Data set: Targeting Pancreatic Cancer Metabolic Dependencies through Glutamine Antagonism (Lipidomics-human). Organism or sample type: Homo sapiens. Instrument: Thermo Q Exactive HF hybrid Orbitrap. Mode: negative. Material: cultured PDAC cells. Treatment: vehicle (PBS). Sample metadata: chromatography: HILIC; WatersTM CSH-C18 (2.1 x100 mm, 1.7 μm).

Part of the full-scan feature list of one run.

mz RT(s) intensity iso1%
235.9036 1454 5.3e4 -
96.9259 1454 4.9e4 -
338.8591 1454 2.1e4 -
388.8325 1455 2.0e4 -
90.9543 1457 7.8e4 -
121.4768 1457 2.0e4 -
305.8734 1458 2.5e4 -
297.8844 1458 2.4e4 24
255.8999 1461 5.0e4 8
114.9364 1462 1.1e5 -
94.9631 1463 9.1e4 -
140.9765 1463 5.3e4 -
247.9110 1463 3.9e4 25
125.8987 1463 3.4e4 -
300.8929 1465 2.8e4 -
114.9365 1466 1.1e5 -
107.9327 1466 6.6e4 -
146.9645 1468 6.2e4 -
308.8821 1468 5.2e4 -
154.9457 1468 2.5e4 -
341.8675 1469 3.7e4 -
90.9857 1470 7.8e4 -
90.9541 1470 5.0e4 -
361.8633 1470 3.1e4 -
164.9385 1470 2.2e4 -
414.8445 1470 1.9e4 -
406.8573 1470 1.9e4 -
125.8988 1472 3.1e4 -
162.9212 1473 6.6e4 -
77.7475 1473 2.5e4 -
467.8273 1473 2.2e4 -
146.9648 1475 3.5e4 -
77.7809 1476 2.7e4 -
90.9855 1478 6.8e4 -
77.7705 1478 4.8e4 -
485.9978 1478 2.3e4 -
137.9528 1479 2.2e4 -
141.9645 1479 2.0e4 -
121.4761 1481 9.5e4 -
156.9769 1481 3.7e4 -
119.9418 1481 2.8e4 -
91.0362 1481 2.8e4 -
121.5417 1481 2.7e4 -
77.7589 1481 2.3e4 -
306.8966 1481 1.9e4 -
77.7477 1482 8.9e4 -
485.9891 1482 6.9e4 -
121.4983 1482 6.7e4 -
77.7701 1482 5.9e4 -
121.5196 1482 5.8e4 -
334.7825 1482 5.2e4 -
94.9958 1482 5.2e4 -
121.4536 1482 5.1e4 -
181.9579 1482 4.8e4 -
77.7361 1482 4.5e4 -
77.7803 1482 4.3e4 -
130.9623 1482 2.2e4 -
224.9148 1482 1.9e4 -
121.0281 1482 1.9e4 -
77.7639 1482 1.9e4 -
77.7470 1483 8.7e4 -
124.9702 1483 7.0e4 -
121.5189 1483 6.3e4 -
77.7816 1483 6.2e4 -
126.9035 1483 3.3e4 -
77.7246 1483 2.7e4 -
162.8836 1483 2.7e4 -
121.4960 1483 2.5e4 -
141.0065 1485 5.2e4 -
474.8342 1485 3.8e4 -
156.9772 1485 3.7e4 -
134.9715 1485 3.3e4 -
162.9333 1485 3.2e4 -
337.3879 1485 3.2e4 -
118.0076 1485 2.9e4 -
77.8048 1485 2.2e4 -
121.4509 1485 2.2e4 -
268.8431 1486 1.1e5 -
77.7370 1486 9.4e4 -
101.0023 1486 8.6e4 -
400.7211 1486 8.0e4 -
172.9569 1486 7.7e4 -
121.5436 1486 7.0e4 -
269.0014 1486 6.5e4 -
77.7599 1486 5.4e4 -
372.8917 1486 3.7e4 -
540.8052 1486 3.5e4 -
312.3924 1486 3.4e4 -
515.8288 1486 3.1e4 -
281.2476 1486 3.0e4 -
547.8257 1486 2.7e4 -
353.8750 1486 2.7e4 -
229.0555 1486 2.2e4 -
82.9733 1488 1.1e5 -
123.9694 1488 9.8e4 -
121.4562 1488 8.7e4 -
256.9257 1488 7.5e4 -
200.9564 1488 6.7e4 -
409.8649 1488 6.3e4 -
244.9047 1488 5.9e4 -
